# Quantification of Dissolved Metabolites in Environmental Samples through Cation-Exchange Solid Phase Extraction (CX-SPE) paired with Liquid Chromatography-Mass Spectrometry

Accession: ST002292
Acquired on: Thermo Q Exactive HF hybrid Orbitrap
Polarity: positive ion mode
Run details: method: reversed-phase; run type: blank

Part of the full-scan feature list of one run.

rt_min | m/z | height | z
5.67 | 202.123 | 1.1e5 | -
5.68 | 230.154 | 1.9e5 | 1
5.68 | 466.079 | 8.1e4 | -
5.69 | 162.092 | 4.5e5 | 1
5.69 | 190.123 | 8.6e4 | -
5.69 | 324.217 | 7.7e4 | -
5.70 | 219.102 | 7.6e4 | -
5.70 | 427.064 | 6.6e4 | -
5.71 | 468.091 | 7.0e4 | -
5.71 | 205.144 | 7.4e4 | -
5.72 | 255.102 | 2.0e5 | 1
5.72 | 453.344 | 1.5e5 | 1
5.72 | 173.165 | 1.2e5 | -
5.72 | 189.091 | 9.8e4 | -
5.72 | 267.142 | 7.5e4 | -
5.73 | 227.983 | 8.7e4 | -
5.73 | 253.050 | 1.7e5 | -
5.74 | 203.070 | 1.0e5 | -
5.75 | 264.102 | 1.4e5 | -
5.75 | 183.138 | 9.1e4 | -
5.75 | 346.175 | 8.8e4 | 1
5.76 | 312.160 | 3.1e5 | 1
5.77 | 217.089 | 1.4e5 | -
5.77 | 188.128 | 7.7e4 | -
5.77 | 124.112 | 1.1e5 | -
5.79 | 207.065 | 2.2e5 | 1
5.79 | 151.112 | 8.5e4 | -
5.80 | 232.170 | 1.3e5 | -
5.80 | 230.139 | 7.3e4 | -
5.80 | 213.112 | 1.0e5 | -
5.81 | 310.014 | 1.2e5 | -
5.82 | 171.138 | 1.4e5 | -
5.82 | 261.113 | 1.3e5 | -
5.82 | 308.016 | 1.1e5 | -
5.83 | 284.128 | 1.2e5 | -
5.84 | 255.065 | 1.9e5 | 1
5.84 | 191.070 | 1.7e5 | -
5.84 | 208.550 | 6.7e4 | -
5.84 | 356.186 | 6.9e4 | -
5.85 | 421.093 | 1.5e5 | 1
5.85 | 302.212 | 1.2e5 | -
5.85 | 276.106 | 8.8e4 | -
5.85 | 189.055 | 8.2e4 | -
5.86 | 217.089 | 1.4e5 | -
5.86 | 114.039 | 7.1e4 | -
5.86 | 183.989 | 7.0e4 | -
5.87 | 176.107 | 9.4e4 | -
5.88 | 190.980 | 3.1e5 | -
5.89 | 356.132 | 3.3e5 | 1
5.90 | 188.564 | 4.2e5 | -
5.90 | 174.092 | 3.9e5 | 1
5.90 | 288.217 | 1.5e5 | 1
5.90 | 180.138 | 4.9e5 | 1
5.90 | 284.222 | 1.4e5 | -
5.90 | 380.265 | 6.9e4 | -
5.91 | 197.173 | 8.9e4 | -
5.93 | 190.123 | 1.6e5 | -
5.93 | 183.989 | 7.0e4 | -
5.93 | 187.133 | 6.7e4 | -
5.93 | 229.144 | 2.4e5 | -
5.93 | 292.212 | 1.0e5 | -
5.93 | 231.102 | 7.8e4 | -
5.94 | 247.154 | 3.7e5 | 1
5.94 | 269.136 | 1.2e5 | -
5.94 | 232.170 | 8.2e4 | -
5.94 | 211.133 | 7.8e4 | -
5.94 | 264.181 | 7.7e4 | -
5.95 | 221.081 | 1.3e5 | -
5.95 | 178.123 | 1.1e5 | -
5.96 | 220.097 | 1.4e5 | -
5.96 | 171.138 | 1.1e5 | -
5.96 | 370.148 | 1.1e5 | -
5.96 | 153.128 | 9.9e4 | -
5.96 | 162.092 | 2.5e5 | -
5.96 | 167.107 | 1.3e5 | -
5.96 | 205.086 | 1.1e5 | -
5.97 | 212.165 | 1.0e5 | -
5.97 | 159.081 | 1.0e5 | -
5.98 | 179.070 | 7.3e4 | -
5.98 | 191.070 | 1.6e5 | -
5.98 | 178.095 | 7.6e4 | -
5.99 | 151.076 | 5.0e5 | 1
5.99 | 356.132 | 2.1e5 | 1
5.99 | 222.506 | 7.3e4 | -
6.00 | 246.149 | 1.4e5 | -
6.01 | 470.371 | 4.5e5 | 1
6.01 | 164.107 | 9.7e4 | -
6.01 | 283.166 | 4.8e5 | 1
6.01 | 305.148 | 3.0e5 | 1
6.01 | 217.089 | 1.6e5 | -
6.01 | 191.045 | 1.4e5 | -
6.01 | 236.107 | 1.2e5 | -
6.02 | 141.030 | 2.0e5 | -
6.02 | 183.989 | 7.3e4 | -
6.02 | 276.196 | 6.9e4 | -
6.02 | 193.086 | 6.9e4 | -
6.02 | 286.180 | 3.7e5 | -
6.02 | 209.077 | 1.1e5 | -
6.03 | 225.095 | 1.1e5 | -
6.04 | 226.180 | 6.8e4 | -
6.05 | 188.564 | 4.5e5 | -
6.05 | 384.296 | 2.1e5 | 1
6.05 | 175.076 | 3.8e5 | 1
6.05 | 367.270 | 9.1e4 | -
6.06 | 389.252 | 1.8e5 | -
6.06 | 421.093 | 8.5e4 | -
6.08 | 169.123 | 9.7e4 | -
6.08 | 171.138 | 9.6e4 | -
6.08 | 209.115 | 7.0e4 | -
6.08 | 198.185 | 1.4e5 | -
6.08 | 187.133 | 1.4e5 | -
6.08 | 162.092 | 8.9e4 | -
6.09 | 217.089 | 1.6e5 | -
6.09 | 264.196 | 1.1e5 | -
6.09 | 123.117 | 8.8e4 | -
6.09 | 216.139 | 1.2e5 | -
6.10 | 221.075 | 1.6e5 | -
6.10 | 286.181 | 5.1e5 | 1
6.10 | 220.097 | 1.3e5 | -
6.10 | 320.186 | 8.7e4 | -
6.10 | 366.076 | 7.1e4 | -
6.11 | 316.228 | 1.2e5 | -
6.11 | 103.038 | 8.8e4 | -
6.11 | 180.138 | 2.4e5 | 1
6.11 | 333.076 | 1.4e5 | -
6.12 | 287.071 | 2.5e5 | 1
6.12 | 164.552 | 1.9e5 | -
6.12 | 149.060 | 3.9e5 | 1
6.12 | 121.029 | 1.4e5 | -
6.12 | 292.049 | 7.5e4 | -
6.13 | 188.564 | 4.1e5 | -
6.13 | 174.092 | 1.9e5 | 1
6.13 | 308.222 | 9.4e4 | -
6.14 | 209.060 | 1.6e5 | -
6.15 | 191.107 | 2.3e5 | -
6.16 | 213.037 | 1.8e5 | -
6.16 | 284.165 | 7.3e4 | -
6.16 | 195.084 | 4.0e5 | 1
6.17 | 163.039 | 1.1e5 | -
6.20 | 236.165 | 2.6e5 | 1
6.20 | 398.275 | 1.1e5 | -
6.22 | 213.091 | 3.4e5 | -
6.22 | 221.081 | 8.9e4 | -
6.23 | 225.095 | 3.7e5 | 1
6.23 | 188.564 | 4.1e5 | -
6.24 | 174.185 | 4.0e5 | 1
6.24 | 169.068 | 7.4e4 | -
6.25 | 166.086 | 1.4e5 | -
6.26 | 166.123 | 1.9e5 | -
6.26 | 212.128 | 1.1e5 | -
6.27 | 202.123 | 1.5e5 | -
6.28 | 250.086 | 7.0e4 | -
6.28 | 162.068 | 3.1e5 | 2
6.28 | 182.581 | 2.0e5 | -
6.28 | 185.117 | 1.7e5 | -
6.29 | 203.128 | 2.9e5 | -
6.29 | 139.112 | 1.7e5 | -
6.29 | 235.076 | 1.5e5 | -
6.29 | 282.102 | 1.5e5 | -
6.29 | 323.128 | 1.4e5 | -
6.29 | 219.102 | 1.0e5 | -
6.29 | 261.113 | 7.2e4 | -
6.29 | 151.075 | 1.2e5 | -
6.29 | 121.102 | 6.9e4 | -
6.30 | 191.107 | 1.8e5 | -
6.30 | 219.571 | 9.7e4 | -
6.30 | 266.081 | 9.1e4 | -
6.30 | 259.097 | 1.5e5 | -
6.30 | 227.104 | 7.0e4 | -
6.31 | 260.165 | 1.2e5 | -
6.31 | 209.154 | 8.3e4 | -
6.32 | 213.999 | 8.0e4 | -
6.32 | 272.128 | 7.2e4 | -
6.32 | 183.989 | 7.4e4 | -
6.33 | 188.564 | 4.4e5 | -
6.33 | 167.107 | 3.8e5 | 1
6.33 | 286.180 | 1.3e5 | -
6.33 | 189.091 | 3.8e5 | 1
6.33 | 216.196 | 1.6e5 | -
6.33 | 207.102 | 7.3e4 | -
6.33 | 235.133 | 6.8e4 | -
6.34 | 225.055 | 1.9e5 | -
6.34 | 165.091 | 1.2e5 | -
6.34 | 243.065 | 2.1e5 | 1
6.34 | 217.089 | 1.6e5 | -
6.34 | 233.202 | 1.4e5 | -
6.35 | 175.075 | 4.0e5 | 1
6.35 | 178.991 | 7.8e4 | -
6.35 | 198.149 | 3.4e5 | 1
6.35 | 216.160 | 2.0e5 | -
6.35 | 193.086 | 1.2e5 | -
6.35 | 109.522 | 1.1e5 | -
6.36 | 345.227 | 3.6e5 | 1
6.36 | 211.079 | 6.7e4 | -
6.36 | 195.084 | 2.0e5 | -
6.36 | 296.141 | 1.8e5 | -
6.36 | 158.154 | 1.8e5 | -
6.36 | 292.133 | 9.8e4 | -
6.36 | 195.042 | 8.9e4 | -
6.36 | 212.604 | 7.6e4 | -
6.37 | 181.054 | 1.8e5 | -
6.38 | 181.090 | 9.1e4 | -
6.38 | 200.074 | 2.4e5 | -
6.39 | 255.159 | 4.9e5 | 1
6.39 | 208.597 | 7.7e4 | -
6.39 | 369.152 | 8.5e4 | -
6.40 | 204.139 | 1.1e5 | -
6.40 | 217.089 | 1.5e5 | -
6.41 | 244.170 | 1.4e5 | -
6.41 | 188.563 | 5.0e5 | -
6.41 | 356.132 | 4.7e5 | 1
6.41 | 177.091 | 3.4e5 | 1
6.41 | 152.995 | 2.1e5 | -
6.41 | 417.156 | 8.7e4 | -
6.42 | 205.086 | 2.5e5 | 1
6.42 | 167.549 | 1.6e5 | -
6.42 | 218.157 | 1.3e5 | -
6.42 | 192.565 | 7.2e4 | -
6.42 | 184.205 | 6.8e4 | -
6.42 | 182.033 | 7.0e4 | -
6.43 | 113.036 | 9.2e4 | -
6.43 | 215.070 | 6.6e4 | -
6.43 | 125.038 | 1.9e5 | -
6.43 | 203.220 | 1.7e5 | -
6.43 | 194.975 | 1.3e5 | -
6.43 | 169.009 | 7.5e4 | -
6.43 | 158.986 | 7.5e4 | -
6.44 | 193.615 | 2.1e5 | -
6.44 | 156.991 | 1.7e5 | -
6.44 | 233.132 | 1.5e5 | -
6.44 | 184.820 | 1.5e5 | -
6.44 | 195.994 | 1.0e5 | -
6.44 | 290.121 | 9.9e4 | -
6.44 | 199.030 | 3.4e5 | -
6.44 | 247.178 | 3.2e5 | -
6.44 | 171.035 | 2.6e5 | -
6.44 | 222.507 | 1.6e5 | -
6.44 | 183.521 | 1.5e5 | -
6.44 | 311.204 | 7.9e4 | -
6.44 | 128.036 | 7.5e4 | -
6.45 | 225.196 | 4.2e5 | 1
6.45 | 111.541 | 2.6e5 | -
6.45 | 309.149 | 1.8e5 | -
6.45 | 302.139 | 1.2e5 | -
6.45 | 155.991 | 8.7e4 | -
6.45 | 166.159 | 6.9e4 | -
6.45 | 185.024 | 1.9e5 | -
6.45 | 231.102 | 1.4e5 | -
6.45 | 184.821 | 1.2e5 | -
6.46 | 192.977 | 1.9e5 | -
6.46 | 201.131 | 9.0e4 | -
6.47 | 188.564 | 4.6e5 | -
6.47 | 130.533 | 1.2e5 | -
6.47 | 103.038 | 1.0e5 | -
6.47 | 210.205 | 9.8e4 | -
6.47 | 141.014 | 8.1e4 | -
6.47 | 226.086 | 1.9e5 | -
6.47 | 169.068 | 9.8e4 | -
6.47 | 110.519 | 9.2e4 | -
6.48 | 217.089 | 1.6e5 | -
6.48 | 153.128 | 1.3e5 | -
6.49 | 155.994 | 1.4e5 | -
6.49 | 171.138 | 1.1e5 | -
6.49 | 234.170 | 1.0e5 | -
6.49 | 286.180 | 8.6e4 | -
6.49 | 251.071 | 1.8e5 | 1
6.49 | 135.117 | 6.9e4 | -
6.50 | 356.186 | 1.9e5 | -
6.51 | 232.097 | 4.5e5 | 1
6.51 | 254.081 | 2.1e5 | -
6.51 | 345.228 | 1.6e5 | -
6.51 | 261.149 | 7.3e4 | -
6.51 | 151.076 | 1.1e5 | -
6.51 | 169.122 | 8.4e4 | -
6.52 | 193.086 | 1.2e5 | -
6.52 | 189.091 | 5.0e5 | 1
6.52 | 163.076 | 3.5e5 | 1
6.52 | 271.097 | 3.5e5 | 1
6.52 | 253.086 | 2.8e5 | 1
6.52 | 216.565 | 8.0e4 | -
6.53 | 165.091 | 3.4e5 | 1
6.53 | 161.096 | 1.0e5 | -
6.53 | 183.989 | 7.2e4 | -
6.54 | 190.123 | 7.3e4 | -
6.55 | 254.118 | 1.2e5 | -
6.55 | 191.070 | 7.4e4 | -
6.55 | 186.019 | 7.2e4 | -
6.55 | 186.555 | 6.8e4 | -
6.55 | 211.076 | 3.7e5 | 1
6.55 | 300.196 | 3.1e5 | 1
6.55 | 273.058 | 2.5e5 | 1
6.56 | 244.134 | 1.2e5 | -
6.57 | 209.100 | 2.0e5 | -
6.57 | 216.139 | 9.7e4 | -
6.57 | 204.102 | 1.1e5 | -
6.58 | 438.083 | 1.0e5 | 1
6.58 | 207.102 | 7.3e4 | -
6.59 | 188.564 | 4.1e5 | -
6.60 | 159.081 | 3.9e5 | 1
6.60 | 227.107 | 3.2e5 | 1
6.60 | 272.165 | 1.3e5 | 1
6.61 | 273.113 | 7.9e4 | -
6.62 | 244.170 | 2.3e5 | 1
6.62 | 230.085 | 1.3e5 | -
6.62 | 300.205 | 1.4e5 | 2
6.62 | 332.222 | 1.1e5 | -
6.62 | 599.402 | 7.7e4 | -
6.62 | 197.154 | 7.3e4 | -
6.62 | 285.113 | 6.7e4 | -
6.63 | 175.076 | 2.2e5 | -
6.64 | 188.564 | 3.9e5 | -
6.64 | 193.068 | 3.6e5 | 1
6.64 | 247.133 | 8.7e4 | -
6.65 | 193.086 | 1.5e5 | -
6.65 | 395.095 | 1.8e5 | -
6.65 | 430.133 | 1.1e5 | -
6.66 | 253.050 | 1.9e5 | 1
6.66 | 271.060 | 1.5e5 | -
6.66 | 216.547 | 1.2e5 | 2
6.67 | 245.118 | 1.3e5 | -
6.67 | 200.165 | 8.3e4 | -
6.67 | 188.564 | 4.3e5 | -
6.67 | 241.086 | 7.6e4 | -
6.68 | 178.123 | 1.3e5 | -
6.68 | 207.560 | 8.4e4 | -
6.68 | 228.073 | 8.1e4 | -
6.68 | 209.100 | 3.7e5 | 1
6.68 | 176.107 | 3.1e5 | 1
6.68 | 253.086 | 2.8e5 | 1
6.68 | 202.180 | 1.0e5 | -
6.68 | 223.097 | 7.7e4 | -
6.69 | 205.086 | 2.6e5 | 1
6.69 | 260.150 | 1.7e5 | -
6.69 | 151.076 | 9.2e4 | -
6.70 | 254.081 | 9.9e4 | -
6.70 | 225.091 | 8.2e4 | -
6.70 | 203.071 | 7.1e4 | -
6.71 | 195.533 | 2.2e5 | 2
6.71 | 280.097 | 1.6e5 | -
6.71 | 274.090 | 1.2e5 | 1
6.71 | 234.113 | 1.9e5 | 1
6.72 | 188.564 | 3.8e5 | -
6.72 | 158.154 | 3.2e5 | 1
6.72 | 317.081 | 7.1e4 | -
6.73 | 163.112 | 4.6e5 | 1
6.73 | 271.076 | 2.4e5 | 1
6.73 | 110.521 | 1.0e5 | -
6.73 | 312.102 | 7.3e4 | -
6.73 | 210.186 | 4.6e5 | -
6.73 | 246.113 | 7.3e4 | -
6.74 | 273.089 | 1.8e5 | -
6.74 | 231.102 | 1.6e5 | 1
6.74 | 240.142 | 6.6e4 | -
6.75 | 153.128 | 1.6e5 | -
6.75 | 171.138 | 1.4e5 | -
6.75 | 222.092 | 1.4e5 | -
6.75 | 135.117 | 6.8e4 | -
6.76 | 101.985 | 1.3e5 | -
6.76 | 217.089 | 1.4e5 | -
6.77 | 192.139 | 1.2e5 | -
6.77 | 188.071 | 2.5e5 | -
6.77 | 200.107 | 2.1e5 | 1
6.77 | 180.102 | 6.9e4 | -
6.77 | 222.508 | 6.7e4 | -
6.78 | 219.138 | 1.9e5 | 1
6.78 | 235.097 | 1.4e5 | -
6.80 | 259.079 | 9.3e4 | -
6.80 | 187.127 | 2.5e5 | -
6.80 | 304.137 | 1.0e5 | -
6.80 | 221.081 | 8.5e4 | -
6.81 | 254.175 | 1.9e5 | 1
6.81 | 270.116 | 1.5e5 | -
6.81 | 298.148 | 1.2e5 | -
6.81 | 305.207 | 1.0e5 | -
6.81 | 260.129 | 9.4e4 | -
6.81 | 183.138 | 7.1e4 | -
6.81 | 288.123 | 7.1e4 | -
6.81 | 259.133 | 6.9e4 | -
6.82 | 253.090 | 1.5e5 | -
6.82 | 299.233 | 1.4e5 | -
6.82 | 190.123 | 1.2e5 | -
6.82 | 271.202 | 9.8e4 | -
6.82 | 188.564 | 4.4e5 | -
6.82 | 282.132 | 1.1e5 | -
6.82 | 243.102 | 8.1e4 | -
6.84 | 189.091 | 3.2e5 | 1
6.84 | 193.086 | 9.0e4 | -
6.84 | 231.102 | 1.3e5 | -
6.85 | 188.564 | 4.1e5 | -
6.85 | 217.089 | 1.4e5 | -
6.85 | 167.999 | 1.0e5 | -
6.85 | 312.196 | 9.9e4 | -
6.85 | 394.202 | 8.1e4 | 1
6.86 | 135.097 | 1.1e5 | -
6.86 | 253.144 | 1.0e5 | -
6.87 | 225.196 | 4.8e5 | 1
6.87 | 135.097 | 1.4e5 | -
6.87 | 195.118 | 1.1e5 | -
6.88 | 134.090 | 3.7e5 | -
6.88 | 273.089 | 1.4e5 | -
